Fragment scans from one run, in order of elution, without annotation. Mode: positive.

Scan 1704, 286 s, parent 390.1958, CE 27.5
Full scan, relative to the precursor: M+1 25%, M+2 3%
mz,intensity
62.9550,282
67.9379,265
79.0158,306
80.9485,999
90.9773,744
97.0063,750
97.0091,300
103.0450,274
107.9673,374
126.0166,286
126.8953,277
126.9651,285
164.9204,457
185.9832,295
206.8947,456
251.2661,300
345.9856,282
354.1858,371

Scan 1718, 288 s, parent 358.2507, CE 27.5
mz,intensity
50.0703,75
58.9568,81
91.0548,999
97.0077,453
97.0335,77
146.8876,93
147.9982,89
149.0236,514
159.0209,111
164.9209,781
192.8967,83
205.0865,110
208.9610,96
215.0837,575
222.8795,419
223.8835,90
275.1411,190
281.9341,87
288.8489,82
341.7369,94
349.2764,88

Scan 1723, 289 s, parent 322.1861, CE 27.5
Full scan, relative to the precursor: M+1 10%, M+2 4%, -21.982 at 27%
mz,intensity
57.0708,265
68.0022,298
77.9995,268
80.9486,423
87.0451,314
97.0061,999
128.9537,532
157.0639,308
177.8893,287
187.0967,870
203.0920,279
233.7937,286
250.7909,391

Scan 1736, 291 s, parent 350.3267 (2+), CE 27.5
mz,intensity
57.0707,102
66.4122,315
66.4152,54
71.0863,59
80.9486,84
85.1019,114
89.0603,361
90.9773,78
97.0062,85
97.0089,58
107.0707,91
128.9540,61
133.0862,120
149.1175,56
151.0968,999
163.9811,45
164.9209,195
222.8796,112
224.8761,83
244.7356,45
247.6451,44
255.5512,46
274.0741,42
303.0483,46
304.2616,54
422.6732,45
427.4853,42
597.5496,49

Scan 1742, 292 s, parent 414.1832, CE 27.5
mz,intensity
65.8995,428
65.9015,492
76.9487,79
80.9484,225
82.9457,166
90.9773,309
97.0083,278
102.1282,199
139.1009,70
140.1203,66
164.9210,165
171.0058,161
172.0088,119
189.0163,326
190.0199,155
217.2124,74
266.7404,74
301.1420,633
302.1450,999
327.0787,249
361.0268,83
369.1238,93
381.1261,74

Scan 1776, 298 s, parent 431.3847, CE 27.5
mz,intensity
50.9723,37
80.9485,36
83.0862,43
90.0944,31
90.9030,34
90.9772,897
94.0346,31
97.0082,71
158.9643,999
164.9209,65
201.1827,35
225.2050,32
226.9517,572
298.0462,32
308.3452,38
309.8426,33
329.9403,35
332.3004,33

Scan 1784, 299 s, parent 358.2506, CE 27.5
mz,intensity
53.9472,104
69.0354,97
90.9772,130
91.0549,769
96.9222,115
97.0062,232
97.0092,196
106.9294,105
149.0236,499
164.9208,999
215.0833,527
222.8794,361
271.1457,153
275.1403,147
289.9300,124
344.0587,109
345.2421,122

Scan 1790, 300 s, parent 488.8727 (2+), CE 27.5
mz,intensity
69.9742,45
80.9486,485
82.4576,41
83.4992,42
88.2660,45
89.3269,39
90.9772,554
95.0254,44
95.7452,43
97.0076,163
109.0909,40
133.3060,39
148.9352,50
158.9644,535
164.9207,78
192.2510,48
216.9231,999
226.9518,793
244.2564,44
246.0263,56
299.2590,52
343.0528,44
369.2438,73
792.6919,54
941.6229,46

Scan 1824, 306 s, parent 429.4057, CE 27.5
mz,intensity
80.9485,361
86.0118,247
97.0063,493
107.9671,214
122.1299,244
164.9206,239
166.8719,214
173.2177,207
201.2482,250
232.9092,254
235.2456,250
266.1471,244
321.3153,353
338.3421,999
347.1693,219
371.1628,432
379.8747,252

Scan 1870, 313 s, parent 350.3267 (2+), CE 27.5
mz,intensity
54.4374,40
66.5536,147
66.5557,179
71.0864,114
73.0815,40
80.9485,59
85.1019,96
89.0604,400
90.9772,100
97.0062,65
101.7385,41
105.3513,44
107.0707,72
133.0861,125
151.0968,999
155.4003,43
164.9208,285
169.6221,39
202.5714,39
222.8796,121
224.8761,65
310.6636,42
325.3328,46
439.1206,45
444.7960,48
457.4927,45
539.8489,47
568.1819,55

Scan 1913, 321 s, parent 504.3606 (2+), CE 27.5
mz,intensity
77.6158,68
82.4771,65
82.5450,66
97.0061,133
97.0088,148
102.6748,85
103.0394,78
108.0232,68
128.9541,75
164.9209,213
166.3232,70
206.9356,80
232.8976,158
232.9085,622
291.1142,134
300.8962,457
307.1813,79
333.4988,77
347.1774,999
403.2406,626
407.2344,150
459.3029,207
463.2972,139
497.6840,92
519.3605,78
830.8460,88

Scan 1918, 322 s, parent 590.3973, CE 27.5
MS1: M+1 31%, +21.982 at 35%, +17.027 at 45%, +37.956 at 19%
mz,intensity
53.0353,43
59.9959,39
65.9407,624
71.8834,54
89.8711,51
97.0064,149
98.0858,46
110.0109,47
125.8520,44
214.0242,44
227.0471,67
302.7992,59
307.1095,153
363.1723,999
365.8611,63
419.2353,479
423.2305,224
433.2149,171
475.2978,103
479.2928,129
489.2782,433
545.3404,173
548.3759,52

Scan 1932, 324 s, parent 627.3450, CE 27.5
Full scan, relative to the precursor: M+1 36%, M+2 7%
mz,intensity
55.9215,72
66.0092,999
88.8999,74
97.0054,154
97.0086,175
107.0770,91
131.9423,81
158.1760,70
158.9642,196
171.0895,86
226.9521,186
313.2481,85
351.2164,81
430.1047,85
486.7575,86

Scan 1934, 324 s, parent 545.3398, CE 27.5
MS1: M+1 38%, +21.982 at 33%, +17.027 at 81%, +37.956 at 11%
mz,intensity
57.0707,52
66.0024,165
66.0044,28
90.9772,26
97.0066,67
251.0471,64
307.1099,261
363.1724,999
367.1668,57
419.2358,190
423.2301,287
433.2142,85
441.9772,21
458.5058,21
475.2963,25
479.2932,69
489.2790,31

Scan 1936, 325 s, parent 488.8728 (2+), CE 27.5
mz,intensity
78.3834,39
80.9486,482
87.5569,40
90.9773,542
94.7608,41
95.2082,47
95.9815,43
97.0076,140
144.3673,41
157.0296,40
158.9643,531
165.9750,40
198.9565,47
207.2486,42
209.4938,41
216.9231,999
226.9518,888
239.1647,60
254.8240,44
284.9099,41
306.8516,50
307.1101,90
363.1718,204
423.2293,75
426.5906,44
815.7001,42
852.0778,44
915.6706,46

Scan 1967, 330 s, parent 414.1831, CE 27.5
mz,intensity
65.9002,66
171.0055,222
172.0087,92
189.0161,294
190.0194,159
231.0628,22
301.1414,497
302.1448,999

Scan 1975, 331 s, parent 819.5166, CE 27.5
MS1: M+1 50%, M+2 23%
mz,intensity
63.9094,86
93.9703,66
97.0062,162
97.0089,117
170.8471,80
180.0600,85
264.8759,86
350.8691,94
398.3409,82
429.2395,999
457.6784,81
620.7400,88
624.6070,90

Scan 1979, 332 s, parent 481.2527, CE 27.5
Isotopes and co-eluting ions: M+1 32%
mz,intensity
80.9485,33
82.9454,23
89.0603,29
90.9773,69
97.0059,43
97.0093,29
158.9643,29
171.0055,49
189.0159,33
216.9232,38
301.1412,232
413.2668,999
413.2952,22
454.2914,20
473.3228,22

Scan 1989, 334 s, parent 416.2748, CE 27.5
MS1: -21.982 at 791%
mz,intensity
90.9771,53
96.9225,38
97.0075,117
104.0594,37
136.0718,40
164.9207,80
172.0088,50
189.0158,36
190.0202,52
191.0206,55
195.9169,37
205.2028,34
205.8697,37
220.9347,58
251.8031,35
302.1449,65
303.1476,199
304.1498,194
372.1572,37
416.2759,999

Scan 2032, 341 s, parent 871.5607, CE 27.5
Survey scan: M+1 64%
mz,intensity
97.0056,32
97.0085,40
301.1421,146
389.1472,21
413.2389,39
413.2670,999
454.2939,29
481.2855,615
541.3411,29
579.1033,20

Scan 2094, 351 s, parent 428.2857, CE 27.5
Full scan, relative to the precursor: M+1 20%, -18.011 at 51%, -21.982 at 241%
mz,intensity
60.9800,27
62.9288,31
80.9485,141
96.9223,63
97.0071,280
98.9193,47
102.1283,64
107.0559,29
107.9674,52
164.9208,150
177.0183,30
216.9230,35
220.1977,35
224.8769,97
228.7710,35
228.7811,44
232.9082,119
293.9865,29
307.7700,34
309.2793,42
316.1600,30
327.0756,27
398.4783,38
428.2859,999

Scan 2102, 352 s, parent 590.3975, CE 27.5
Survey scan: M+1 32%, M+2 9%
mz,intensity
65.8991,146
65.9011,213
67.9884,24
97.0059,70
97.0093,54
125.0232,24
273.1725,29
307.1096,186
351.8164,33
363.1724,999
367.1678,41
392.0394,28
417.2426,32
419.2356,395
423.2310,243
433.2144,206
475.3003,55
479.2930,165
489.2775,280
535.3567,30
539.0312,28
545.3378,152

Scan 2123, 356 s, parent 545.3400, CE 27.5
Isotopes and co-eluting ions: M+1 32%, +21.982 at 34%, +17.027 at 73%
mz,intensity
57.0707,57
90.9774,20
97.0058,34
97.0090,32
227.0476,22
251.0477,70
307.1097,365
359.1403,23
363.1724,999
367.1678,48
415.2032,26
419.2353,197
423.2304,227
433.2150,99
475.2991,33
479.2923,81
489.2780,77
513.3015,21
545.3397,32

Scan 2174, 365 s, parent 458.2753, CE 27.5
mz,intensity
79.1144,268
80.9486,971
88.0762,388
88.1126,453
90.9773,678
97.0087,999
128.9540,524
137.1622,271
245.8535,341
265.2009,273
363.7712,317
458.2802,829

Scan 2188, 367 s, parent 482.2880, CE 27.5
mz,intensity
65.9420,224
72.9958,21
80.9487,23
87.9641,21
89.0604,258
90.9772,50
97.0058,44
107.0709,31
133.0863,306
149.1177,42
177.1127,78
283.1760,117
288.9233,28
315.1571,75
441.2985,999
441.3309,21
482.2888,808

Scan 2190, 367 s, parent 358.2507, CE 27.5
mz,intensity
80.9484,96
91.0549,814
97.0061,334
108.8503,83
149.0237,334
159.0208,93
164.9209,999
215.0837,596
222.8797,536
222.8897,87
232.9085,116
271.1470,102
275.1413,240

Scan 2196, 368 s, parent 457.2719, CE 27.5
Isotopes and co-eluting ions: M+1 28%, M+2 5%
mz,intensity
80.9486,237
90.9773,184
97.0064,380
107.9672,150
126.0371,138
152.8116,135
161.8311,128
164.9210,247
165.0441,138
169.1070,129
190.8554,141
225.9923,124
233.0762,138
318.0686,132
419.0176,138
457.2773,999

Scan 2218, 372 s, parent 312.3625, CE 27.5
mz,intensity
57.0707,19
59.0500,13
73.0290,12
74.0971,20
80.9485,12
90.9773,41
91.0549,36
97.0065,22
98.9848,34
107.9672,47
158.9643,13
172.2064,19
312.3628,999

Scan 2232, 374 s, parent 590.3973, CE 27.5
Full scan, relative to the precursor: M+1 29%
mz,intensity
56.0496,43
59.9107,41
65.0005,52
74.8841,42
78.0025,41
97.0049,51
97.0079,158
111.0207,49
262.9458,51
283.6932,46
301.1514,47
307.1096,124
340.8703,54
362.0552,61
363.1725,999
419.2356,494
423.2302,156
432.0844,58
432.1187,53
433.2145,161
475.2979,137
479.2899,98
489.2782,365
545.3400,163
555.3676,59

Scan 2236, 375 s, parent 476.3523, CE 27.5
mz,intensity
52.9280,22
57.0706,34
97.0076,22
291.1148,204
347.1776,999
351.1721,21
403.2403,286
407.2354,239
448.3222,20
459.3036,48
463.2981,97
476.3533,410

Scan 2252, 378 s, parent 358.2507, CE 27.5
mz,intensity
84.8755,153
91.0548,868
97.0049,225
97.0083,638
149.0237,527
158.9719,180
159.0207,155
164.9209,999
215.0837,687
222.8797,575
273.1385,129
275.1412,400
308.3826,164
345.6740,158

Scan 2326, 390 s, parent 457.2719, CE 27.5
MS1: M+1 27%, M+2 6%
mz,intensity
80.9486,399
86.0402,171
97.0075,999
135.9650,185
161.0511,186
215.2383,208
254.8792,230
354.8806,235
367.3842,186
457.2775,993

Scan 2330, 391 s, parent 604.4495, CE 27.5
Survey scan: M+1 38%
mz,intensity
60.0816,29
102.1283,999
216.9231,37
233.1540,51
531.3116,61
587.3741,100

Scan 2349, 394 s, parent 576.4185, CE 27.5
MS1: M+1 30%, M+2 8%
mz,intensity
74.0972,999
75.0552,22
90.9773,40
97.0075,86
102.8974,20
121.1346,23
124.9572,24
158.9647,29
262.1091,23
262.3083,22
323.6887,25
340.7477,22
351.2468,22
391.2049,29
497.3753,30

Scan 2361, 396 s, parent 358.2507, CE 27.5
mz,intensity
90.9774,138
91.0549,999
96.9224,148
97.0059,294
97.0091,197
113.8878,117
133.9379,123
149.0237,548
164.9209,654
175.9083,127
215.0836,823
222.8796,672
232.9085,188
271.1464,254
275.1409,239
305.2205,162
355.3459,133

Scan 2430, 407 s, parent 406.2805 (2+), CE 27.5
mz,intensity
60.2322,191
66.1736,999
66.1756,853
66.4837,170
75.4003,180
79.3404,186
80.9485,349
82.9457,228
87.5619,206
97.0062,382
99.2793,174
100.5582,196
135.0031,268
157.3010,209
164.9208,485
185.0813,900
210.2420,184
218.0439,195
222.8797,622
298.6079,220
330.2459,199
360.3250,732
383.7547,203
406.2756,245
413.5132,205
418.8735,202
541.8027,228
548.2285,230

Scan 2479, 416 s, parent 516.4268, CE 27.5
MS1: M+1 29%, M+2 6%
mz,intensity
58.9934,170
59.0124,186
90.9772,285
97.0077,999
128.9537,652
158.9646,352
179.7911,186
186.0755,223
199.8748,221
408.7669,250
420.4121,212
454.9617,207
460.3369,213
477.6834,257
500.6707,206
513.1757,240

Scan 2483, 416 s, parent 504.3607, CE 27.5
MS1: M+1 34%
mz,intensity
57.8980,35
94.0231,39
96.9223,89
97.0081,103
105.0697,36
120.9041,38
164.9208,111
174.9386,39
232.9083,455
291.1149,153
300.8956,291
308.1128,44
347.1774,999
364.1734,58
375.6723,43
392.2072,152
403.2417,197
407.2354,197
463.2968,121
466.1738,50

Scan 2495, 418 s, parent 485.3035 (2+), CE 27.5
mz,intensity
80.9486,632
81.5883,297
89.8640,361
90.9775,369
97.0055,583
97.0086,698
102.0919,659
108.6520,330
126.1966,314
139.7601,303
139.7726,374
149.0962,307
159.4690,356
164.9209,999
203.9612,322
215.1795,342
222.8790,519
232.9085,649
389.0909,372
401.2752,355
482.6601,341
485.3058,894
688.3846,372

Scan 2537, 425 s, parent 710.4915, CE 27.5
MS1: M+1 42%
mz,intensity
71.9360,42
479.2360,44
535.2980,316
591.3608,620
591.4096,22
647.4235,999

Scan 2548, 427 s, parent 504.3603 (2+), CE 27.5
mz,intensity
90.9775,69
96.9224,277
97.0061,111
97.0085,76
128.9539,80
147.2020,69
164.9209,146
228.0606,67
232.8970,214
232.9082,728
242.9258,67
291.1152,157
300.8954,714
313.6606,67
347.1774,999
392.2068,205
403.2396,686
407.2351,217
448.2714,107
454.1552,75
459.3033,194
463.2974,242
476.0972,67
616.8568,70
619.2404,66
624.1125,66
935.0007,80
977.5135,70

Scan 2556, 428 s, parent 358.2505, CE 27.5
mz,intensity
91.0550,999
96.9225,166
97.0068,590
107.9674,123
118.0461,115
149.0236,400
159.0210,198
164.9208,906
182.0233,96
215.0836,430
222.8799,740
232.9080,190
264.2632,103
271.1468,204
275.1412,213
300.9930,87

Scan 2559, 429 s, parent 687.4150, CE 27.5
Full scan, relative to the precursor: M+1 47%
mz,intensity
60.8947,16
77.0146,16
78.0439,18
97.0065,59
105.8489,17
289.9271,19
291.9399,19
294.9347,22
304.0088,22
372.3375,20
481.2480,35
603.7125,24
687.4156,999

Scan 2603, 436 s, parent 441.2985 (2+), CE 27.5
mz,intensity
65.8806,117
65.8826,158
79.9841,19
81.4767,18
90.9772,94
94.9187,21
97.0079,87
102.0919,73
123.1174,24
138.0633,18
139.3745,20
147.3135,18
158.9645,74
166.6943,20
216.1236,23
221.2021,22
233.5346,19
266.6188,22
279.5130,23
315.1575,56
338.0415,20
415.4494,20
424.4510,21
432.5158,22
441.2982,999
519.5460,22
699.9277,23
767.4376,21

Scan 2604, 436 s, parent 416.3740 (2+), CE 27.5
mz,intensity
64.9647,68
65.8480,132
65.8498,999
76.4302,68
80.9486,95
82.9457,73
97.0070,376
97.2047,78
102.1283,73
111.4556,67
125.9978,73
159.9106,65
164.9208,295
220.9347,105
222.8796,470
232.9079,169
255.7555,82
280.9618,105
343.4604,77
348.7230,71
380.2827,81
419.3703,75
505.4909,78
507.9193,80
718.7541,81

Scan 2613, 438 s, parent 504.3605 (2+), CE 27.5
mz,intensity
79.1286,79
80.9487,99
84.0032,55
85.1864,56
90.7055,66
96.9225,193
97.0086,285
104.6457,59
110.1467,60
129.2374,70
164.9208,182
190.4141,71
192.8752,60
225.8636,66
232.8970,272
232.9084,686
233.8330,64
242.9266,72
291.1147,165
300.8960,724
347.1778,999
358.9350,75
403.2406,722
407.2356,321
459.3040,178
463.2993,203
519.3635,84
623.0562,85

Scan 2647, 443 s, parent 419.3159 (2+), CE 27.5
mz,intensity
65.6989,384
68.0606,23
71.0863,999
80.9486,45
82.1826,22
85.1019,521
97.0085,77
107.9671,25
108.8833,25
118.7346,24
127.1487,46
147.9979,23
148.9414,24
149.0237,491
167.0345,50
191.0706,75
209.0816,84
214.9906,24
216.9223,26
232.9079,26
240.4713,24
282.5816,27
307.1102,50
363.2321,23
411.4586,23
432.6960,26
439.2859,23
650.2801,25

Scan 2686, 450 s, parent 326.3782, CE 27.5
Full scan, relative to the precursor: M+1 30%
mz,intensity
59.0500,36
62.9826,10
80.9486,19
88.0764,11
97.0065,40
98.9848,515
101.0969,11
159.0421,150
164.9209,15
174.9927,107
186.1852,14
233.0371,11
235.0502,22
251.0009,11
251.0473,11
326.3786,999

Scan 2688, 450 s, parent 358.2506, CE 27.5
mz,intensity
51.0290,80
60.0374,98
90.9773,84
91.0549,639
96.9223,107
97.0082,260
149.0237,203
159.0206,88
164.9209,999
204.9132,90
215.0835,689
222.8793,559
232.9087,217
233.2913,82
275.1405,129

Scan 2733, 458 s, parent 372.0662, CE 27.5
mz,intensity
70.0734,233
82.0879,221
82.9455,794
90.9772,405
97.0072,860
98.9846,879
107.9673,391
129.0548,585
147.0653,999
148.0689,326
171.1025,266
173.1993,267
174.9925,620
177.2095,262
218.9205,337
231.1586,363
327.0781,472

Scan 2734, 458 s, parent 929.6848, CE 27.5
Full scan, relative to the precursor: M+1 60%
mz,intensity
97.0068,39
171.0055,37
189.0165,42
216.9228,24
329.1727,163
343.1894,23
469.3299,943
469.3642,33
483.3456,999

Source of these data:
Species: Homo sapiens
MS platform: Thermo Q Exactive Orbitrap
Preparation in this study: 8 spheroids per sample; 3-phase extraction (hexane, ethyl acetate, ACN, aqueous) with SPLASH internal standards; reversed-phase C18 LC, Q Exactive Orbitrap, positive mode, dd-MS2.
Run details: time: day 12; method: hexane phase; reversed phase C18; positive mode; material: Adipocyte spheroids; treatment: adipogenic differentiation cocktail; strain: TERT-hWA; extract: hexane phase
Data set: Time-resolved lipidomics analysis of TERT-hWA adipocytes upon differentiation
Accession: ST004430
